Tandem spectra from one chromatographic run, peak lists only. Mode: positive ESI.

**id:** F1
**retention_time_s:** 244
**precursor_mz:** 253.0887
mz 59.0629; i 432
mz 88.9371; i 34
mz 114.9509; i 27
mz 116.9682; i 763
mz 134.9782; i 77
mz 152.9893; i 27
mz 195.0355; i 999
mz 253.0875; i 115

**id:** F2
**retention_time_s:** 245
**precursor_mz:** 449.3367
mz 59.0635; i 999
mz 97.1044; i 34
mz 109.1062; i 49
mz 116.9693; i 132
mz 172.9766; i 46
mz 183.0592; i 47
mz 195.0341; i 192
mz 254.0875; i 56
mz 255.0057; i 74
mz 372.9634; i 22
mz 381.3021; i 45
mz 386.3586; i 69
mz 387.2988; i 23
mz 388.9504; i 23
mz 414.3270; i 154
mz 431.0220; i 121

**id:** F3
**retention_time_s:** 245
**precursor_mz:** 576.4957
mz 81.0709; i 36
mz 95.0873; i 28
mz 109.1030; i 22
mz 137.1323; i 35
mz 159.1130; i 21
mz 209.1514; i 31
mz 217.0196; i 40
mz 279.2317; i 735
mz 305.2494; i 25
mz 375.3239; i 29
mz 411.3261; i 35
mz 417.3666; i 21
mz 447.3392; i 68
mz 523.4468; i 75
mz 541.4568; i 105
mz 559.4655; i 999
mz 576.4934; i 684

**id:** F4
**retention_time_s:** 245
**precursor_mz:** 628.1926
mz 171.0832; i 47
mz 207.0330; i 67
mz 221.0865; i 31
mz 223.0638; i 223
mz 241.0759; i 37
mz 266.9969; i 208
mz 281.0534; i 221
mz 285.0014; i 36
mz 297.0753; i 64
mz 299.0569; i 44
mz 341.0138; i 197
mz 355.0698; i 913
mz 371.1011; i 999
mz 415.2563; i 54
mz 429.0724; i 43
mz 429.0900; i 109
mz 445.1187; i 300
mz 593.1517; i 51
mz 611.1799; i 50
mz 611.2637; i 32
mz 611.2963; i 158
mz 628.1920; i 549

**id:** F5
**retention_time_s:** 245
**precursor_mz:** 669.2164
mz 59.0635; i 220
mz 542.4584; i 89
mz 548.9516; i 67
mz 610.5246; i 24
mz 634.9958; i 97
mz 669.2084; i 999

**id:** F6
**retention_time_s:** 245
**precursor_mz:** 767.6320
mz 117.0913; i 43
mz 175.1317; i 80
mz 233.1758; i 58
mz 291.2191; i 59
mz 349.2499; i 28
mz 483.3496; i 999
mz 750.5766; i 67
mz 750.6052; i 134
mz 750.6293; i 65
mz 767.6268; i 580

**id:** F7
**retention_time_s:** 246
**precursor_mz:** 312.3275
mz 57.0733; i 8
mz 59.0807; i 10
mz 72.0478; i 5
mz 95.0954; i 10
mz 102.0920; i 6
mz 111.0399; i 5
mz 116.1122; i 19
mz 118.0862; i 193
mz 149.0250; i 15
mz 184.1683; i 5
mz 195.0322; i 6
mz 203.1043; i 9
mz 221.1177; i 15
mz 277.2145; i 21
mz 278.1941; i 6
mz 284.2921; i 10
mz 295.1146; i 6
mz 295.1760; i 8
mz 295.1918; i 57
mz 312.3266; i 999

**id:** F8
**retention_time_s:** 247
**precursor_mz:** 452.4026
mz 59.0620; i 29
mz 89.0619; i 45
mz 95.0894; i 21
mz 133.0894; i 101
mz 174.1492; i 59
mz 239.1493; i 309
mz 258.2784; i 25
mz 265.2483; i 23
mz 279.2330; i 42
mz 305.2428; i 37
mz 319.2635; i 26
mz 333.2751; i 57
mz 371.3594; i 24
mz 399.3650; i 53
mz 417.3708; i 999
mz 435.3060; i 34
mz 435.3808; i 758
mz 452.4078; i 214

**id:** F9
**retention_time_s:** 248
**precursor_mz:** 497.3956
mz 59.0617; i 479
mz 89.0620; i 280
mz 133.0794; i 54
mz 133.0882; i 188
mz 134.1017; i 54
mz 184.0712; i 292
mz 195.0405; i 244
mz 283.1749; i 637
mz 284.1734; i 686
mz 314.2737; i 144
mz 316.8960; i 124
mz 332.9409; i 85
mz 376.9817; i 181
mz 377.0598; i 373
mz 377.1955; i 90
mz 381.2975; i 136
mz 409.2370; i 141
mz 444.3782; i 147
mz 449.1691; i 148
mz 480.2319; i 357
mz 480.4128; i 153
mz 497.4007; i 999

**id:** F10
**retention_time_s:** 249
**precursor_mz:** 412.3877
mz 59.0639; i 396
mz 88.0771; i 77
mz 100.1139; i 715
mz 146.8773; i 79
mz 148.8896; i 88
mz 149.0224; i 84
mz 217.0189; i 674
mz 218.0204; i 595
mz 232.9821; i 788
mz 233.0051; i 178
mz 250.9854; i 175
mz 250.9992; i 101
mz 293.0036; i 999
mz 311.0128; i 73
mz 311.0247; i 76
mz 352.0380; i 495
mz 352.0535; i 147
mz 352.1899; i 108
mz 395.2830; i 64
mz 395.2971; i 70
mz 395.3141; i 178
mz 395.3862; i 105

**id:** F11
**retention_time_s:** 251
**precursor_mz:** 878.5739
mz 184.0741; i 39
mz 415.1813; i 43
mz 471.2258; i 97
mz 527.2900; i 139
mz 527.3167; i 88
mz 563.2211; i 70
mz 581.2221; i 21
mz 581.2562; i 21
mz 583.3773; i 63
mz 637.2817; i 124
mz 675.3157; i 66
mz 675.3414; i 118
mz 693.3329; i 36
mz 693.3712; i 76
mz 731.4073; i 170
mz 749.4332; i 172
mz 787.4564; i 89
mz 787.4900; i 28
mz 818.2850; i 17
mz 843.5393; i 128
mz 861.5411; i 25
mz 878.5698; i 999

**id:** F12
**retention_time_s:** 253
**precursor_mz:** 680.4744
mz 439.2026; i 84
mz 495.2603; i 207
mz 551.3076; i 64
mz 551.3377; i 199
mz 607.3861; i 314
mz 617.4186; i 26
mz 620.3961; i 30
mz 620.4241; i 32
mz 663.4496; i 999
mz 663.4977; i 105
mz 680.4791; i 145

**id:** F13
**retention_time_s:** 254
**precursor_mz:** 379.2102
mz 59.0673; i 117
mz 149.0209; i 463
mz 198.9027; i 36
mz 214.9523; i 999
mz 217.0219; i 447
mz 256.9566; i 324
mz 256.9695; i 203
mz 257.0045; i 243
mz 258.9461; i 305
mz 258.9689; i 407
mz 275.0150; i 315
mz 279.1013; i 127
mz 280.0858; i 64
mz 280.1073; i 127
mz 292.9525; i 173
mz 296.9652; i 131
mz 305.2906; i 88
mz 318.9585; i 226
mz 318.9951; i 136

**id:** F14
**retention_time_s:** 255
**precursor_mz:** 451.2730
mz 59.0622; i 999
mz 81.0843; i 25
mz 135.1154; i 64
mz 153.1282; i 136
mz 195.0348; i 345
mz 214.9585; i 40
mz 281.2368; i 46
mz 281.2541; i 138
mz 299.2435; i 143
mz 299.2716; i 95
mz 304.8601; i 256
mz 330.9201; i 200
mz 330.9484; i 100
mz 390.9561; i 163
mz 390.9816; i 643
mz 391.1578; i 163
mz 391.1774; i 54
mz 391.2095; i 109
mz 408.9755; i 167
mz 434.2061; i 343
mz 434.3428; i 114
mz 451.2674; i 710

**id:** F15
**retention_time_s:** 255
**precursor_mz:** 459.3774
mz 57.0856; i 37
mz 59.0628; i 887
mz 100.1118; i 37
mz 195.0374; i 74
mz 256.9679; i 78
mz 324.2621; i 66
mz 325.2324; i 44
mz 338.9579; i 105
mz 339.2313; i 352
mz 340.2259; i 68
mz 341.2067; i 90
mz 371.1870; i 235
mz 396.3021; i 81
mz 396.9796; i 73
mz 399.1985; i 73
mz 412.2979; i 74
mz 415.1758; i 50
mz 424.3897; i 75
mz 442.3058; i 128
mz 442.3174; i 128
mz 442.3949; i 103
mz 459.3737; i 999

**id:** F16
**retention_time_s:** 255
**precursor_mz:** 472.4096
mz 59.0637; i 552
mz 100.1125; i 53
mz 111.1077; i 12
mz 199.1655; i 16
mz 337.2427; i 14
mz 338.1997; i 57
mz 338.2261; i 30
mz 338.2435; i 112
mz 341.3123; i 35
mz 409.3965; i 111
mz 413.2054; i 31
mz 413.2614; i 46
mz 472.4073; i 999

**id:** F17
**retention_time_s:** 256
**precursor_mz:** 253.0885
mz 59.0629; i 465
mz 88.9372; i 49
mz 114.9533; i 26
mz 116.9683; i 805
mz 134.9779; i 54
mz 152.9886; i 38
mz 195.0354; i 999
mz 253.0898; i 149

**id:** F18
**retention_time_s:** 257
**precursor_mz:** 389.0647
mz 116.9680; i 288
mz 134.9799; i 47
mz 152.9902; i 23
mz 195.0362; i 999
mz 371.0514; i 211
mz 389.0653; i 87

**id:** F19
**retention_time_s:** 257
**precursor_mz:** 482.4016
mz 59.0639; i 60
mz 89.0607; i 244
mz 133.0847; i 91
mz 133.0970; i 182
mz 177.1134; i 244
mz 195.0383; i 110
mz 209.0273; i 76
mz 283.0599; i 132
mz 283.1567; i 88
mz 283.1793; i 999
mz 465.3642; i 339
mz 465.3925; i 283

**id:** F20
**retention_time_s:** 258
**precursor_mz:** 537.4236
mz 59.0628; i 227
mz 116.9707; i 116
mz 195.0335; i 612
mz 281.0430; i 270
mz 282.0523; i 316
mz 282.0688; i 45
mz 337.2090; i 198
mz 386.3578; i 159
mz 477.3202; i 999
mz 479.2077; i 177
mz 504.0992; i 272
mz 537.4276; i 966

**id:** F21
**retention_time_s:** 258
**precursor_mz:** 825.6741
mz 117.0919; i 50
mz 175.1339; i 81
mz 233.1746; i 84
mz 291.2152; i 47
mz 349.2574; i 26
mz 541.3918; i 999
mz 808.6479; i 351
mz 825.6709; i 734

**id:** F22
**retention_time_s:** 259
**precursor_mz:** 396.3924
mz 55.0574; i 52
mz 57.0725; i 47
mz 59.0628; i 319
mz 71.0886; i 53
mz 101.0611; i 74
mz 113.1336; i 76
mz 119.0712; i 56
mz 121.0260; i 37
mz 134.1019; i 33
mz 149.0227; i 999
mz 249.0722; i 103
mz 261.1465; i 171
mz 277.0245; i 28
mz 309.0406; i 28
mz 361.2036; i 75
mz 379.2035; i 462
mz 379.3143; i 23
mz 396.3938; i 191

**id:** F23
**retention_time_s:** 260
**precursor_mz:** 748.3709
mz 184.0729; i 167
mz 195.0360; i 25
mz 322.1172; i 38
mz 542.2068; i 204
mz 713.5475; i 28
mz 748.3671; i 999

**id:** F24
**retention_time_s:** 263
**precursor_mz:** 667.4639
mz 59.0624; i 66
mz 184.0735; i 31
mz 195.0369; i 130
mz 237.0831; i 41
mz 369.3538; i 24
mz 371.0598; i 64
mz 389.0668; i 42
mz 431.3859; i 53
mz 473.1298; i 60
mz 473.2559; i 38
mz 473.2725; i 21
mz 545.7964; i 30
mz 547.2820; i 67
mz 582.3475; i 31
mz 604.4200; i 21
mz 604.4605; i 31
mz 605.4553; i 51
mz 607.2337; i 47
mz 607.3307; i 62
mz 632.4882; i 32
mz 650.4791; i 65
mz 667.4614; i 999

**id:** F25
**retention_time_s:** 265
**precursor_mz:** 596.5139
mz 245.2276; i 31
mz 263.2333; i 57
mz 279.2305; i 59
mz 281.2444; i 21
mz 281.2573; i 27
mz 327.1996; i 24
mz 385.3745; i 32
mz 401.1974; i 24
mz 402.1917; i 45
mz 403.3714; i 24
mz 419.3863; i 21
mz 497.2799; i 33
mz 515.4697; i 58
mz 515.4911; i 81
mz 525.4564; i 65
mz 533.4880; i 40
mz 543.4729; i 503
mz 561.4855; i 999
mz 579.4967; i 734

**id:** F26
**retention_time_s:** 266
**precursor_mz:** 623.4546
mz 59.0628; i 161
mz 195.0376; i 44
mz 371.0587; i 148
mz 371.0796; i 34
mz 383.2838; i 14
mz 429.0953; i 17
mz 429.2414; i 30
mz 429.3262; i 5
mz 561.2927; i 51
mz 563.2939; i 23
mz 565.5085; i 6
mz 606.3521; i 24
mz 606.4667; i 12
mz 621.4827; i 24
mz 623.4542; i 999

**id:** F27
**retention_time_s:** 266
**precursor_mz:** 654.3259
mz 393.1026; i 23
mz 469.0990; i 22
mz 525.1638; i 32
mz 525.1879; i 79
mz 581.2379; i 380
mz 637.3004; i 999
mz 654.3210; i 172

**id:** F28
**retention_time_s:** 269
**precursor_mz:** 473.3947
mz 59.0629; i 999
mz 116.9671; i 160
mz 134.9748; i 30
mz 195.0345; i 679
mz 237.0789; i 135
mz 237.0912; i 33
mz 278.2137; i 21
mz 279.0951; i 458
mz 413.0209; i 78
mz 413.2633; i 39
mz 417.2379; i 39
mz 473.3883; i 537

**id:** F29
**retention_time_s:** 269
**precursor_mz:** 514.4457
mz 55.0545; i 29
mz 59.0621; i 40
mz 83.0869; i 121
mz 100.1127; i 999
mz 119.0826; i 51
mz 324.3580; i 42
mz 415.2123; i 64
mz 417.3647; i 48
mz 419.3479; i 48
mz 456.4005; i 162
mz 479.3511; i 316
mz 514.4495; i 781

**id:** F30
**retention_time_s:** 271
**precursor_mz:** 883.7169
mz 117.0915; i 31
mz 175.1322; i 77
mz 233.1743; i 65
mz 291.2144; i 42
mz 349.2585; i 30
mz 407.2985; i 28
mz 599.4312; i 999
mz 866.6877; i 295
mz 883.7147; i 708

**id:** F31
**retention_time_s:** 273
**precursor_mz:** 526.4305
mz 71.0895; i 15
mz 89.0606; i 78
mz 133.0838; i 113
mz 159.0751; i 25
mz 177.1097; i 166
mz 184.0809; i 40
mz 221.1308; i 9
mz 327.2011; i 351
mz 491.4567; i 65
mz 509.2852; i 66
mz 509.3980; i 53
mz 509.4146; i 93
mz 509.4540; i 27
mz 526.4255; i 999

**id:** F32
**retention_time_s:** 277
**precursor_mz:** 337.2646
mz 59.0645; i 264
mz 116.9687; i 167
mz 117.9773; i 112
mz 143.1165; i 154
mz 195.0346; i 108
mz 201.0459; i 346
mz 216.9498; i 38
mz 217.0235; i 76
mz 238.0872; i 119
mz 278.2004; i 86
mz 279.0812; i 236
mz 279.0942; i 999
mz 279.1145; i 129

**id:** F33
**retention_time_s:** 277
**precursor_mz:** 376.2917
mz 57.0732; i 51
mz 71.0836; i 64
mz 81.0727; i 27
mz 85.1008; i 41
mz 95.0898; i 32
mz 97.0968; i 27
mz 182.1900; i 41
mz 249.2554; i 35
mz 256.9612; i 140
mz 256.9795; i 35
mz 267.2589; i 44
mz 267.2744; i 213
mz 285.2679; i 28
mz 285.2810; i 28
mz 315.9952; i 123
mz 341.3066; i 999
mz 359.3125; i 531
mz 359.3379; i 63
mz 376.2888; i 575

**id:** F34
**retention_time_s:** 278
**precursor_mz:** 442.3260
mz 95.0867; i 40
mz 104.9897; i 206
mz 105.0003; i 42
mz 155.0105; i 51
mz 161.8466; i 26
mz 313.1879; i 72
mz 327.2937; i 37
mz 360.2986; i 174
mz 360.3264; i 999
mz 369.2375; i 39
mz 369.2525; i 118
mz 407.2530; i 124
mz 425.2945; i 664
mz 425.3253; i 42

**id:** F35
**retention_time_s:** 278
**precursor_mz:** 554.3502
mz 217.0165; i 999
mz 223.0685; i 28
mz 355.0754; i 46
mz 360.3277; i 43
mz 371.0954; i 82
mz 554.3529; i 200

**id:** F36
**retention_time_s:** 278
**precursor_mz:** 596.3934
mz 175.1488; i 49
mz 245.2317; i 102
mz 259.0632; i 603
mz 279.2360; i 47
mz 281.2383; i 110
mz 299.0195; i 129
mz 402.1990; i 253
mz 460.2218; i 40
mz 463.3759; i 40
mz 499.0270; i 63
mz 534.2808; i 410
mz 539.0967; i 368
mz 543.4551; i 44
mz 543.4749; i 163
mz 552.2585; i 219
mz 555.1116; i 999
mz 555.1514; i 132
mz 561.4650; i 318
mz 561.4893; i 215
mz 561.5100; i 133
mz 579.5196; i 112
mz 596.4016; i 304

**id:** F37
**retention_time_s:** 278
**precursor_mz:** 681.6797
mz 343.3571; i 33
mz 344.3488; i 999
mz 496.2624; i 30
mz 552.3325; i 59
mz 608.3849; i 45
mz 608.4074; i 76
mz 621.3113; i 90
mz 621.3999; i 29
mz 664.4536; i 272
mz 681.6823; i 201

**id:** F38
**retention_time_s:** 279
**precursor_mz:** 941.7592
mz 117.0913; i 39
mz 175.1340; i 94
mz 233.1746; i 69
mz 291.2159; i 42
mz 349.2598; i 43
mz 407.3010; i 21
mz 599.4324; i 22
mz 657.4764; i 999
mz 924.7374; i 250
mz 941.7535; i 900

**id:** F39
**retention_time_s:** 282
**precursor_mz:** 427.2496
mz 133.0148; i 5
mz 164.9856; i 126
mz 178.9645; i 7
mz 179.0012; i 214
mz 180.9805; i 42
mz 194.9963; i 69
mz 196.9722; i 5
mz 197.0090; i 15
mz 210.9904; i 5
mz 217.0144; i 14
mz 219.0249; i 7
mz 232.9958; i 15
mz 247.0656; i 134
mz 261.0801; i 29
mz 263.0650; i 15
mz 277.0708; i 12
mz 279.0602; i 5
mz 279.0748; i 12
mz 329.1364; i 33
mz 347.1468; i 6
mz 427.2476; i 999

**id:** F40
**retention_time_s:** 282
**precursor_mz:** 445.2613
mz 59.0641; i 60
mz 164.9822; i 76
mz 179.0003; i 159
mz 194.9962; i 26
mz 195.0372; i 26
mz 247.0671; i 171
mz 251.1961; i 22
mz 261.0832; i 30
mz 328.2544; i 25
mz 345.1560; i 68
mz 427.2515; i 999
mz 445.2608; i 162

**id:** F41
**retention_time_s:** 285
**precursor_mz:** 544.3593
mz 83.0907; i 23
mz 100.1123; i 259
mz 184.0681; i 23
mz 287.1218; i 28
mz 351.2557; i 638
mz 369.2464; i 27
mz 369.2639; i 58
mz 370.2796; i 64
mz 387.2782; i 33
mz 414.2937; i 68
mz 425.2845; i 68
mz 425.3078; i 34
mz 482.2450; i 73
mz 484.2399; i 146
mz 485.3078; i 999
mz 485.3496; i 97
mz 508.3024; i 94
mz 509.3673; i 150
mz 509.4231; i 187
mz 526.3979; i 76
mz 526.4379; i 51
mz 544.3564; i 355

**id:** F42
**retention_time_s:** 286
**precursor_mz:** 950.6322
mz 259.1700; i 113
mz 415.1721; i 17
mz 471.2378; i 14
mz 527.2990; i 13
mz 543.2973; i 55
mz 599.3528; i 44
mz 621.3110; i 68
mz 638.3325; i 13
mz 655.4250; i 18
mz 691.3466; i 66
mz 709.3596; i 161
mz 747.4048; i 66
mz 765.4224; i 169
mz 803.4705; i 84
mz 821.4835; i 159
mz 841.5212; i 13
mz 859.5368; i 54
mz 877.5430; i 42
mz 897.5733; i 13
mz 897.5990; i 9
mz 915.5901; i 43
mz 950.6315; i 999

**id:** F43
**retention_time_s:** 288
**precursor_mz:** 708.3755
mz 88.0769; i 104
mz 433.1524; i 5
mz 509.1815; i 19
mz 565.2437; i 15
mz 621.3033; i 149
mz 708.3751; i 999

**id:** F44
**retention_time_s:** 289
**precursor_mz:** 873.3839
mz 59.0630; i 88
mz 195.0351; i 265
mz 253.0887; i 980
mz 643.2778; i 22
mz 679.3604; i 999
mz 815.3068; i 23
mz 815.3313; i 41
mz 873.3967; i 72

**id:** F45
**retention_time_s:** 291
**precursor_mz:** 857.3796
mz 116.9683; i 22
mz 195.0358; i 237
mz 237.0844; i 999
mz 719.2656; i 22
mz 857.3783; i 543

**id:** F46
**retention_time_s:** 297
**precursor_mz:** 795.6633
mz 117.0912; i 50
mz 175.1318; i 79
mz 233.1744; i 65
mz 291.2168; i 49
mz 483.3503; i 999
mz 737.4894; i 29
mz 778.6342; i 352
mz 795.6608; i 695

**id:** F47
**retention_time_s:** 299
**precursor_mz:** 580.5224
mz 177.1136; i 21
mz 195.0384; i 20
mz 283.1723; i 44
mz 295.2557; i 20
mz 381.2871; i 16
mz 395.3078; i 23
mz 419.3469; i 37
mz 419.3866; i 16
mz 433.4074; i 29
mz 447.4169; i 17
mz 495.3425; i 25
mz 526.4633; i 21
mz 527.4548; i 30
mz 527.4787; i 159
mz 545.4868; i 584
mz 562.4772; i 16
mz 562.4973; i 27
mz 563.4252; i 16
mz 563.4941; i 131
mz 563.5197; i 34
mz 563.5522; i 38
mz 580.5152; i 999

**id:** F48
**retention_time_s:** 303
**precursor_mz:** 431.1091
mz 116.9682; i 141
mz 134.9795; i 41
mz 195.0346; i 706
mz 237.0818; i 999

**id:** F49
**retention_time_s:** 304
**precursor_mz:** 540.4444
mz 59.0661; i 13
mz 89.0589; i 57
mz 133.0866; i 79
mz 177.1109; i 36
mz 177.1228; i 11
mz 195.0346; i 86
mz 221.1426; i 38
mz 237.1797; i 13
mz 239.1508; i 35
mz 285.2520; i 10
mz 327.2024; i 357
mz 346.3405; i 10
mz 372.9794; i 16
mz 439.2003; i 24
mz 487.4308; i 12
mz 505.3706; i 19
mz 522.2903; i 19
mz 523.3806; i 48
mz 523.4097; i 176
mz 540.4412; i 999

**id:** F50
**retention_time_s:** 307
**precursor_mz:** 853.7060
mz 117.0913; i 35
mz 175.1325; i 85
mz 233.1748; i 71
mz 291.2151; i 45
mz 349.2563; i 53
mz 541.3918; i 999
mz 836.6839; i 355
mz 853.7068; i 864

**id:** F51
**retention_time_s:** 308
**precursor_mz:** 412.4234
mz 55.0556; i 25
mz 59.0623; i 632
mz 83.0905; i 47
mz 100.1139; i 315
mz 146.8719; i 41
mz 148.8911; i 104
mz 149.0220; i 21
mz 201.1561; i 24
mz 217.0177; i 623
mz 218.0229; i 999
mz 232.9823; i 599
mz 250.9962; i 406
mz 293.0024; i 766
mz 352.0276; i 96
mz 352.0417; i 281
mz 395.2961; i 136
mz 395.3879; i 170
mz 412.4173; i 649

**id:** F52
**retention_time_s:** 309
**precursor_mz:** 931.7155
mz 184.0687; i 45
mz 277.2169; i 76
mz 321.2269; i 30
mz 549.4917; i 64
mz 647.4040; i 79
mz 647.4361; i 999
mz 648.8455; i 42
mz 697.4902; i 58
mz 697.5175; i 48
mz 697.5377; i 29
mz 737.5208; i 99
mz 739.5640; i 60
mz 740.3856; i 30
mz 768.3682; i 91
mz 771.4690; i 61
mz 869.4341; i 49
mz 871.4561; i 505
mz 871.4987; i 392
mz 914.5764; i 66
mz 914.6971; i 382
mz 928.5692; i 33
mz 931.7220; i 665

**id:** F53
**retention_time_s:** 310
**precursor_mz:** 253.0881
mz 59.0631; i 444
mz 88.9370; i 32
mz 114.9524; i 25
mz 116.9686; i 714
mz 134.9783; i 56
mz 152.9885; i 26
mz 195.0363; i 999
mz 253.0885; i 104

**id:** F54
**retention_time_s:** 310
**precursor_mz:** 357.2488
mz 59.0616; i 81
mz 100.1183; i 26
mz 118.9180; i 187
mz 162.9484; i 385
mz 163.1185; i 101
mz 184.0767; i 54
mz 222.0217; i 78
mz 236.2431; i 156
mz 237.0800; i 61
mz 238.9940; i 61
mz 264.2787; i 150
mz 283.2619; i 67
mz 284.2693; i 411
mz 296.9934; i 45
mz 340.3498; i 340
mz 348.2411; i 270
mz 357.2464; i 999

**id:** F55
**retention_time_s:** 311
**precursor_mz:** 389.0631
mz 116.9683; i 286
mz 134.9792; i 36
mz 195.0360; i 999
mz 371.0544; i 232
mz 389.0650; i 75

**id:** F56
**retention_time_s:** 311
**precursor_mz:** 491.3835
mz 59.0634; i 999
mz 100.1141; i 204
mz 101.1199; i 88
mz 116.9609; i 32
mz 117.0419; i 32
mz 118.0441; i 190
mz 195.0297; i 204
mz 195.0454; i 82
mz 456.3448; i 281
mz 456.3715; i 981

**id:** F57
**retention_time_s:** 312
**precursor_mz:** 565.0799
mz 116.9677; i 34
mz 195.0360; i 292
mz 268.9482; i 41
mz 311.0014; i 59
mz 329.0042; i 135
mz 353.0376; i 36
mz 371.0534; i 999
mz 565.0842; i 92

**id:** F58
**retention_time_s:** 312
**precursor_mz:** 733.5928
mz 184.0729; i 327
mz 675.5362; i 999

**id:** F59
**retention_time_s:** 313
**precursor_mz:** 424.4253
mz 59.0626; i 999
mz 89.0582; i 63
mz 133.0841; i 74
mz 149.0250; i 48
mz 153.0104; i 59
mz 203.1008; i 20
mz 239.1456; i 213
mz 284.2986; i 24
mz 325.2849; i 26
mz 363.9700; i 41
mz 364.1921; i 109
mz 407.2848; i 43
mz 407.3323; i 98
mz 424.4285; i 884

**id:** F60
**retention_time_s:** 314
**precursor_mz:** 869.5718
mz 184.0724; i 238
mz 481.4038; i 29
mz 675.5416; i 999
mz 869.5606; i 180

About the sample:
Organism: Homo sapiens
Study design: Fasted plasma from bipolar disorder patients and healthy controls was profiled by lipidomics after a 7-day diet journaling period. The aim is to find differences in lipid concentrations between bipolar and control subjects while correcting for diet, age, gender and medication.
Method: positive mode QTOF
Clinical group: bipolar disorder (type I)
Material: fasted plasma
Data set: Metabolomics Workbench ST000664 - GNPS - Nutritional Psychiatric Illness Studies
Tags: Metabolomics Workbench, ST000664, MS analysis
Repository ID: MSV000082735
